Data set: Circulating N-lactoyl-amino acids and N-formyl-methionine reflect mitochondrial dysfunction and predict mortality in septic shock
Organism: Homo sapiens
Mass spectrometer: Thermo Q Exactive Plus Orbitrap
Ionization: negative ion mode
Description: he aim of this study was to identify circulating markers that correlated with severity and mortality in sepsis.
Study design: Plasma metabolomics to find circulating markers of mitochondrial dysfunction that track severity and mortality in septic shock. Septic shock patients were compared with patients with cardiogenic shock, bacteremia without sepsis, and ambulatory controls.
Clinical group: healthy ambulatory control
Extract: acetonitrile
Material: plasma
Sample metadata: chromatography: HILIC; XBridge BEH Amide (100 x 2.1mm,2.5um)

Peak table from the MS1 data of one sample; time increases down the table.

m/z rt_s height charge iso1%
191.011 524 1.5e5 - -
120.057 524 3.8e4 - -
83.025 526 6.0e5 - -
129.019 526 2.4e5 - -
91.030 526 2.2e5 - -
207.015 527 3.5e4 - -
194.027 527 2.6e4 - -
97.041 529 2.6e5 - -
261.073 529 3.2e4 - -
448.989 529 2.4e4 - -
191.108 531 6.3e4 - -
73.030 532 5.0e5 - -
191.039 533 3.9e4 - -
191.034 533 2.6e4 - -
103.022 533 2.4e4 - -
465.991 534 8.8e4 - -
288.950 534 3.4e4 - -
293.088 536 6.3e4 - -
227.984 537 3.1e4 - -
501.910 538 3.0e4 - -
680.049 538 2.7e4 - -
87.009 539 3.0e5 - -
191.027 539 1.3e5 - -
485.936 539 1.2e5 1 16
583.912 539 7.7e4 - -
112.040 539 7.5e4 - -
464.957 539 4.7e4 - -
786.974 539 3.9e4 - -
73.030 541 5.6e5 - -
190.036 541 4.5e5 1 9
344.017 541 2.1e5 - -
91.030 541 2.1e5 - -
293.997 542 7.5e4 - -
240.007 542 3.8e4 - -
483.946 542 3.8e4 - -
344.036 542 3.1e4 - -
83.025 543 6.0e5 - -
427.001 543 5.6e4 - -
343.784 543 5.1e4 - -
479.927 543 4.5e4 - -
94.981 544 4.7e5 - -
461.965 544 1.6e5 1 20
710.979 544 1.2e5 - -
561.931 544 7.1e4 - -
543.968 544 6.1e4 - -
190.934 544 4.2e4 - -
477.939 544 4.0e4 - -
185.949 544 3.5e4 - -
539.947 544 2.9e4 - -
658.067 544 2.5e4 - -
73.030 546 5.2e5 - -
88.988 546 4.0e5 - -
508.001 546 1.1e5 - -
344.208 546 5.9e4 - -
103.920 546 5.3e4 - -
87.926 546 2.6e4 - -
300.005 547 1.1e5 - -
590.005 547 4.3e4 - -
852.920 547 2.6e4 - -
191.039 548 3.3e4 - -
226.976 548 3.1e4 - -
291.100 548 2.7e4 - -
344.013 550 1.4e5 - -
344.030 550 5.1e4 - -
690.001 550 4.3e4 - -
523.975 550 3.4e4 - -
191.034 550 3.4e4 - -
346.000 551 6.0e5 - -
116.929 551 5.5e5 - -
73.030 551 4.6e5 - -
292.087 551 3.9e5 - -
425.998 551 3.4e5 - -
463.954 551 3.0e5 - -
343.973 551 2.3e5 - -
343.003 551 2.1e5 - -
85.030 551 1.2e5 - -
372.970 551 6.7e4 - -
86.001 551 6.6e4 - -
808.956 551 4.8e4 - -
830.938 551 3.8e4 - -
123.902 551 3.6e4 - -
726.953 551 2.5e4 - -
190.990 551 2.5e4 - -
563.913 551 2.5e4 - -
294.993 552 2.9e5 1 6
343.961 552 4.1e4 - -
581.923 552 3.0e4 - -
559.941 552 2.8e4 - -
118.999 552 2.6e4 - -
172.025 552 2.5e4 - -
344.023 553 7.9e4 - -
191.039 553 3.1e4 - -
200.986 555 2.0e5 - -
98.025 555 1.4e5 - -
688.997 555 1.3e5 - -
567.939 555 5.3e4 - -
711.982 555 3.6e4 - -
625.971 555 3.3e4 - -
104.928 555 3.1e4 - -
97.041 556 2.5e5 - -
504.012 556 3.8e4 - -
291.100 556 2.7e4 - -
94.981 557 4.2e5 - -
116.929 558 5.9e5 - -
191.012 558 1.4e5 - -
190.931 558 4.9e4 - -
273.891 560 8.2e4 - -
191.039 561 2.9e4 - -
97.041 562 2.5e5 1 6
75.009 563 2.5e5 - -
87.009 565 2.9e5 - -
91.030 565 2.1e5 - -
541.931 565 3.0e4 - -
191.011 567 1.4e5 - -
116.983 567 5.5e4 - -
88.988 568 4.0e5 - -
191.108 568 4.8e4 - -
344.207 568 4.3e4 - -
94.981 570 4.6e5 - -
97.041 570 2.3e5 - -
191.039 570 4.0e4 - -
605.895 575 3.6e4 - -
114.936 579 3.4e4 - -
190.018 579 3.2e4 - -
100.986 580 1.7e5 - -
190.931 581 3.8e4 - -
91.030 582 2.0e5 - -
255.881 589 2.7e4 - -
154.062 597 1.6e5 - -
116.929 598 7.3e5 - -
237.091 602 2.8e4 - -
191.013 607 7.3e4 - -
340.923 619 2.6e4 - -
172.966 624 2.5e4 - -
278.932 632 6.6e4 - -
344.959 633 3.4e4 - -
278.987 639 2.5e4 - -
260.976 641 2.6e5 - -
410.987 641 2.6e4 - -
328.984 642 6.5e4 - -
345.015 642 4.2e4 - -
172.951 643 2.7e4 - -
172.965 646 2.6e4 - -
247.990 651 3.9e4 - -
305.023 656 8.1e4 - -
223.020 660 1.6e5 - -
278.000 660 2.8e4 - -
298.932 662 1.4e5 - -
446.964 662 2.9e4 - -
92.035 663 7.3e5 - -
282.958 663 2.0e5 - -
276.950 664 4.4e4 - -
172.966 664 2.7e4 - -
91.030 665 1.6e5 - -
122.025 665 5.7e4 - -
92.975 665 3.9e4 - -
78.959 667 5.7e5 - -
232.902 668 2.8e4 - -
178.973 669 6.9e5 1 3
191.011 669 7.5e4 - -
314.906 669 5.5e4 - -
320.914 669 3.7e4 - -
238.911 669 3.0e4 - -
358.870 669 2.7e4 - -
216.928 671 2.0e5 - -
364.961 671 9.0e4 - -
380.935 671 6.2e4 - -
198.918 671 5.3e4 - -
336.888 671 4.6e4 - -
342.896 671 2.5e4 - -
294.906 672 3.6e4 - -
387.027 672 2.6e4 - -
256.950 673 7.3e4 - -
191.108 676 2.9e4 - -
122.025 678 4.5e4 - -
342.979 678 2.8e4 - -
145.050 682 4.0e4 - -
334.928 685 2.5e4 - -
78.959 686 5.8e5 - -
176.936 686 6.9e4 - -
194.946 687 1.6e5 - -
316.888 690 2.6e4 - -
276.895 691 5.2e4 - -
396.854 691 2.6e4 - -
254.913 694 6.1e4 - -
91.030 698 1.4e5 - -
90.028 698 5.2e4 - -
179.035 698 2.7e4 - -
191.011 699 7.3e4 - -
198.984 699 5.5e4 - -
191.032 699 3.0e4 - -
78.959 702 5.6e5 - -
246.950 702 9.1e4 - -
176.944 702 3.3e4 - -
165.019 703 1.8e5 1 11
78.959 714 5.6e5 - -
196.895 714 4.2e4 - -
191.011 721 7.2e4 - -
91.030 729 1.2e5 - -
172.965 730 2.6e4 - -
78.959 732 5.3e5 - -
191.011 733 6.6e4 - -
175.947 733 4.6e4 - -
172.951 734 2.8e4 - -
270.889 734 2.6e4 - -
253.924 736 3.9e4 - -
348.912 736 3.3e4 - -
105.047 740 5.8e4 - -
78.959 744 4.8e5 - -
78.959 749 4.7e5 - -
172.965 750 2.5e4 - -
234.914 753 2.0e5 - -
172.950 753 2.6e4 - -
252.924 755 3.4e5 - -
312.891 758 1.1e5 - -
350.861 759 5.0e4 - -
254.921 759 3.1e4 - -
330.902 761 9.2e4 1 20
191.013 763 4.4e4 - -
78.959 765 4.3e5 - -
91.030 766 1.2e5 - -
191.012 766 5.8e4 - -
390.869 767 2.7e4 - -
91.030 787 1.2e5 - -
172.951 787 3.3e4 - -
172.965 788 2.9e4 - -
91.030 793 1.2e5 - -
351.869 803 4.3e4 - -
183.016 808 4.4e4 - -
91.030 809 1.4e5 - -
191.011 809 3.9e4 - -
191.013 811 3.1e4 - -
255.881 813 5.2e4 - -
274.891 813 3.4e4 - -
191.029 816 3.3e4 - -
91.030 817 1.2e5 - -
273.891 818 1.4e5 - -
195.914 818 2.5e4 - -
130.061 824 3.7e4 - -
173.957 837 6.7e5 - -
236.971 837 3.6e4 - -
91.030 838 1.3e5 - -
234.976 843 1.7e5 - -
293.176 846 4.1e5 1 20
286.912 846 3.4e5 - -
91.030 846 1.9e5 - -
467.141 846 7.2e4 1 26
364.889 846 5.9e4 1 28
370.869 847 1.1e5 - -
74.025 847 7.1e4 - -
185.155 849 2.6e4 - -
272.894 849 2.5e4 - -
265.148 853 1.7e5 - -
220.971 853 1.5e5 - -
227.202 853 1.3e5 - -
122.025 853 6.7e4 - -
297.153 853 6.6e4 - -
271.228 853 5.5e4 - -
91.030 854 4.3e5 - -
325.184 854 2.7e5 1 19
311.169 854 2.1e5 - -
241.217 854 7.5e4 - -
299.259 854 3.8e4 - -
246.958 854 3.8e4 - -
105.047 854 3.6e4 - -
106.041 855 1.6e5 - -
130.041 855 1.2e5 - -
339.200 855 1.1e5 - -
281.249 855 9.5e4 - -
132.057 855 7.6e4 - -
144.057 855 7.2e4 - -
116.025 855 6.6e4 - -
222.968 855 6.2e4 - -
269.249 855 5.5e4 - -
172.951 855 5.4e4 - -
147.947 855 2.6e4 - -
352.213 856 1.3e5 1 20
120.057 856 1.1e5 - -
142.041 856 1.1e5 - -
235.122 856 5.3e4 - -
292.192 856 5.0e4 - -
221.155 856 4.0e4 - -
181.052 856 2.9e4 - -
190.074 856 2.6e4 - -
227.005 858 7.1e5 1 3
344.005 858 6.1e4 - -
156.057 858 4.4e4 - -
294.943 858 3.4e4 - -
250.982 859 1.9e5 - -
168.981 859 8.3e4 - -
245.961 859 2.6e4 - -
123.902 860 4.4e4 - -
304.928 862 1.9e5 - -
336.964 862 6.8e4 - -
226.951 862 5.6e4 - -
229.002 862 5.0e4 - -
328.958 862 3.1e4 - -
330.956 862 2.9e4 - -
91.030 863 3.9e5 - -
167.983 863 1.2e5 - -
391.289 863 1.0e5 - -
228.005 863 7.3e4 - -
329.031 863 6.4e4 - -
381.977 863 6.1e4 - -
305.927 863 4.4e4 - -
244.961 864 1.8e5 - -
285.990 864 1.3e5 - -
233.978 864 1.2e5 - -
292.946 865 3.1e5 - -
233.924 865 1.6e5 1 14
252.979 865 7.4e4 - -
328.984 865 4.0e4 - -
351.012 865 3.1e4 - -
306.925 865 2.7e4 - -
262.955 867 6.8e4 - -
293.945 867 4.9e4 - -
164.012 867 4.6e4 - -
214.969 867 4.3e4 - -
352.937 867 2.8e4 - -
105.047 868 3.0e4 - -
358.946 869 3.7e4 - -
234.983 869 2.7e4 - -
181.010 871 3.6e5 - -
234.922 871 1.1e5 - -
286.974 871 4.5e4 - -
189.089 871 4.1e4 - -
246.981 872 1.6e5 - -
330.990 872 3.1e4 - -
167.987 872 3.1e4 - -
268.902 872 2.9e4 - -
172.966 873 6.1e4 - -
155.947 878 1.3e5 - -
314.928 878 7.4e4 - -
294.888 878 5.8e4 - -
292.892 880 3.5e5 - -
313.053 880 6.9e4 - -
74.025 880 5.9e4 - -
268.998 880 4.0e4 - -
257.016 881 1.2e5 - -
374.895 881 3.5e4 - -
371.868 881 3.3e4 - -
338.964 881 3.2e4 - -
315.042 882 7.5e5 1 11
310.902 882 5.1e5 - -
256.961 882 2.3e5 - -
248.987 882 9.9e4 - -
293.891 882 7.2e4 - -
348.935 882 6.8e4 1 24
175.954 882 3.9e4 - -
316.927 882 3.0e4 - -
334.939 884 1.0e5 - -
312.899 884 6.7e4 - -
374.328 884 5.8e4 - -
316.982 884 4.7e4 - -
257.960 884 3.6e4 - -
267.054 884 2.7e4 - -
156.944 885 7.9e4 - -
288.909 886 1.5e5 - -
311.902 886 1.1e5 - -
474.843 886 3.2e4 - -
270.935 888 5.5e4 - -
178.984 888 5.1e4 - -
258.958 888 2.8e4 - -
396.865 889 4.8e4 - -
172.951 890 6.6e4 - -
197.994 893 1.4e5 - -
287.912 893 5.9e4 - -
136.936 893 4.8e4 - -
418.902 895 1.4e5 1 25
172.952 895 5.9e4 - -
196.984 895 4.5e4 - -
254.961 897 3.6e5 - -
276.943 897 7.0e4 - -
414.876 897 4.0e4 - -
417.905 897 3.6e4 - -
255.960 897 3.1e4 - -
500.905 897 2.5e4 - -
434.875 898 2.5e4 - -
302.948 900 2.7e4 - -
122.025 903 6.7e4 - -
440.885 903 4.5e4 - -
172.966 910 4.0e4 - -
74.025 915 6.8e4 - -
122.025 924 5.3e4 - -
